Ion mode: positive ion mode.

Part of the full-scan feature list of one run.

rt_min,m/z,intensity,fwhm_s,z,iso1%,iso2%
15.12,112.970,1.2e1,7,-,-,-
15.12,179.001,9.1e0,3,-,-,-
15.13,564.551,3.3e1,10,-,-,-
15.13,520.484,2.3e1,4,-,-,-
15.13,672.638,1.7e1,8,-,-,-
15.13,539.540,1.5e1,3,-,-,-
15.13,102.129,1.3e1,3,-,-,-
15.14,616.587,2.5e1,9,-,-,-
15.14,286.912,2.3e1,6,-,-,-
15.14,523.513,2.1e1,7,-,-,-
15.14,468.452,1.8e1,5,-,-,-
15.14,167.995,1.7e1,7,-,-,-
15.14,484.490,1.5e1,3,-,-,-
15.14,247.886,1.4e1,4,-,-,-
15.14,584.626,1.4e1,5,-,-,-
15.14,721.695,9.1e0,6,-,-,-
15.15,576.544,2.8e1,4,-,-,-
15.15,624.642,2.5e1,8,-,-,-
15.15,113.967,1.9e1,15,-,-,-
15.15,113.520,1.8e1,11,-,-,-
15.15,380.346,1.2e1,6,-,-,-
15.15,927.241,1.1e1,3,-,-,-
15.15,620.616,3.0e1,12,-,-,-
15.15,606.596,2.8e1,9,-,-,-
15.15,602.578,2.5e1,3,-,-,-
15.15,182.191,1.7e1,4,-,-,-
15.15,694.685,9.1e0,4,-,-,-
15.16,453.788,4.4e1,5,-,-,-
15.16,302.981,3.4e1,4,-,-,-
15.16,634.634,2.7e1,5,-,-,-
15.16,103.962,2.2e1,7,-,-,-
15.16,641.135,1.5e1,7,-,-,-
15.16,698.672,1.0e1,6,-,-,-
15.17,314.286,3.9e1,4,-,-,-
15.17,138.980,3.5e1,16,-,-,-
15.17,644.604,2.4e1,5,-,-,-
15.17,539.212,1.5e1,7,-,-,-
15.18,554.564,2.8e1,12,-,-,-
15.18,520.496,2.5e1,13,-,-,-
15.18,690.687,2.3e1,7,-,-,-
15.18,716.544,1.7e1,4,-,-,-
15.18,302.903,1.5e1,4,-,-,-
15.18,113.523,1.5e1,4,-,-,-
15.18,587.526,1.5e1,3,-,-,-
15.19,142.993,4.1e1,37,-,-,-
15.19,508.488,3.2e1,6,-,-,-
15.19,510.509,3.1e1,5,1,45,-
15.19,114.018,3.1e1,15,-,-,-
15.19,632.630,2.4e1,4,-,-,-
15.19,549.513,1.8e1,8,-,-,-
15.19,137.969,1.5e1,9,-,-,-
15.19,103.958,1.5e1,4,-,-,-
15.19,102.508,1.4e1,2,-,-,-
15.19,927.263,1.3e1,4,-,-,-
15.19,861.482,1.3e1,3,-,-,-
15.19,484.393,1.2e1,4,-,-,-
15.20,552.553,3.6e1,13,-,-,-
15.20,550.543,3.2e1,7,-,-,-
15.20,606.609,2.8e1,6,-,-,-
15.20,620.601,2.6e1,5,-,-,-
15.20,156.994,2.4e1,7,-,-,-
15.20,336.320,1.1e1,8,-,-,-
15.20,546.504,2.8e1,7,-,-,-
15.20,485.289,2.8e1,6,-,-,-
15.20,256.920,2.5e1,6,-,-,-
15.20,563.543,2.0e1,8,-,-,-
15.20,244.887,1.8e1,5,-,-,-
15.20,631.607,1.6e1,6,-,-,-
15.20,486.515,1.1e1,3,-,-,-
15.21,622.624,4.0e1,4,1,48,-
15.21,540.556,2.9e1,10,-,-,-
15.21,512.522,2.2e1,4,-,-,-
15.21,579.564,1.6e1,4,-,-,-
15.21,111.280,1.3e1,14,-,-,-
15.21,357.277,1.3e1,3,-,-,-
15.21,102.129,1.2e1,6,-,-,-
15.22,895.425,1.7e1,4,-,-,-
15.22,765.489,1.2e1,5,-,-,-
15.22,702.677,1.2e1,6,-,-,-
15.23,534.502,3.2e1,14,-,-,-
15.23,156.997,2.7e1,4,-,-,-
15.23,635.631,2.2e1,6,-,-,-
15.23,649.646,1.7e1,5,-,-,-
15.23,556.581,1.4e1,8,-,-,-
15.23,513.523,1.3e1,3,-,-,-
15.24,543.213,2.9e1,7,-,-,-
15.24,553.546,2.3e1,9,-,-,-
15.24,567.573,2.2e1,3,-,-,-
15.24,313.912,2.0e1,5,-,-,-
15.24,518.476,1.9e1,6,-,-,-
15.24,449.273,1.7e1,4,-,-,-
15.24,579.552,1.7e1,4,-,-,-
15.24,666.695,1.4e1,2,-,-,-
15.24,706.720,1.3e1,8,-,-,-
15.25,223.994,5.3e1,11,-,-,-
15.25,568.582,3.3e1,9,-,-,-
15.25,138.984,3.3e1,4,-,-,-
15.25,602.564,3.2e1,7,-,-,-
15.25,560.523,2.5e1,6,-,-,-
15.25,537.523,2.3e1,8,-,-,-
15.25,679.708,1.4e1,6,-,-,-
15.25,573.526,1.4e1,5,-,-,-
15.25,550.535,3.9e1,20,-,-,-
15.25,606.597,3.7e1,8,-,-,-
15.25,244.892,2.0e1,3,-,-,-
15.25,498.510,1.9e1,6,-,-,-
15.25,544.489,1.4e1,6,-,-,-
15.25,661.638,1.3e1,9,-,-,-
15.25,505.247,1.0e1,5,-,-,-
15.26,648.645,2.8e1,8,-,-,-
15.26,146.984,2.5e1,5,-,-,-
15.26,241.889,2.2e1,11,-,-,-
15.26,623.643,2.2e1,7,-,-,-
15.26,662.646,2.1e1,4,-,-,-
15.26,577.560,1.7e1,6,-,-,-
15.26,507.472,1.5e1,14,-,-,-
15.27,538.538,4.6e1,19,-,-,-
15.27,101.011,4.2e1,32,-,-,-
15.27,117.964,2.7e1,17,-,-,-
15.27,182.193,2.0e1,8,-,-,-
15.27,642.597,1.7e1,5,-,-,-
15.27,167.991,1.7e1,4,-,-,-
15.27,380.343,1.4e1,9,-,-,-
15.27,504.467,1.4e1,6,-,-,-
15.28,144.984,5.3e1,5,-,-,-
15.28,604.584,3.6e1,16,-,-,-
15.28,603.556,1.8e1,6,-,-,-
15.28,565.557,1.7e1,4,-,-,-
15.28,523.497,1.6e1,4,-,-,-
15.28,158.969,1.5e1,3,-,-,-
15.28,112.969,1.4e1,4,-,-,-
15.28,401.291,1.4e1,6,-,-,-
15.28,927.271,1.3e1,2,-,-,-
15.28,452.407,1.3e1,6,-,-,-
15.28,113.963,1.2e1,4,-,-,-
15.28,469.440,1.2e1,6,-,-,-
15.28,671.634,1.2e1,6,-,-,-
15.29,582.593,3.9e1,4,-,-,-
15.29,596.612,3.7e1,8,-,-,-
15.29,590.575,2.8e1,4,-,-,-
15.29,630.609,2.8e1,5,-,-,-
15.29,286.906,1.9e1,3,-,-,-
15.29,591.571,1.7e1,7,-,-,-
15.29,523.244,1.4e1,3,-,-,-
15.30,636.651,3.7e1,6,-,-,-
15.30,496.489,3.4e1,8,-,-,-
15.30,622.635,3.3e1,5,-,-,-
15.30,560.513,2.8e1,4,-,-,-
15.30,506.473,2.2e1,5,-,-,-
15.30,861.480,1.8e1,4,-,-,-
15.30,668.633,1.7e1,4,-,-,-
15.30,629.584,1.6e1,5,-,-,-
15.30,685.646,1.3e1,5,-,-,-
15.30,341.273,9.1e0,3,-,-,-
15.31,284.912,3.9e1,5,-,-,-
15.31,100.961,2.5e1,12,-,-,-
15.31,676.679,2.3e1,9,-,-,-
15.31,607.608,2.2e1,5,-,-,-
15.31,637.639,2.1e1,13,-,-,-
15.31,494.817,2.1e1,21,-,-,-
15.31,509.487,1.8e1,5,-,-,-
15.31,113.519,1.5e1,12,-,-,-
15.31,541.551,1.3e1,3,-,-,-
15.31,302.980,1.3e1,4,-,-,-
15.31,201.979,1.2e1,5,-,-,-
15.31,514.535,1.0e1,3,-,-,-
15.31,862.497,1.0e1,5,-,-,-
15.31,634.621,3.9e1,5,-,-,-
15.31,526.528,3.4e1,3,-,-,-
15.31,618.599,2.7e1,3,-,-,-
15.31,572.517,2.2e1,4,-,-,-
15.31,492.465,1.5e1,3,-,-,-
15.31,716.711,1.3e1,5,-,-,-
15.31,500.522,1.2e1,7,-,-,-
15.32,145.959,5.3e1,33,-,-,-
15.32,101.509,3.9e1,37,-,-,-
15.32,146.986,3.1e1,12,-,-,-
15.32,633.617,2.1e1,9,-,-,-
15.32,109.522,1.1e1,15,-,-,-
15.32,657.562,9.1e0,4,-,-,-
15.33,540.544,2.9e1,5,-,-,-
15.33,636.641,2.6e1,4,-,-,-
15.33,650.665,2.5e1,5,-,-,-
15.33,688.668,2.0e1,4,-,-,-
15.33,547.501,1.8e1,4,-,-,-
15.33,451.801,1.1e1,4,-,-,-
15.33,495.474,1.0e1,4,-,-,-
15.33,394.354,1.0e1,4,-,-,-
15.34,592.581,4.1e1,13,-,-,-
15.34,453.784,3.2e1,5,-,-,-
15.34,662.651,2.7e1,3,-,-,-
15.34,481.321,2.2e1,3,-,-,-
15.35,562.536,3.8e1,20,-,-,-
15.35,577.549,2.3e1,7,-,-,-
15.35,595.598,2.3e1,5,-,-,-
15.35,244.894,2.2e1,5,-,-,-
15.35,302.902,1.4e1,7,-,-,-
15.35,716.205,1.2e1,4,-,-,-
15.35,456.465,1.1e1,9,-,-,-
15.35,673.625,1.0e1,5,-,-,-
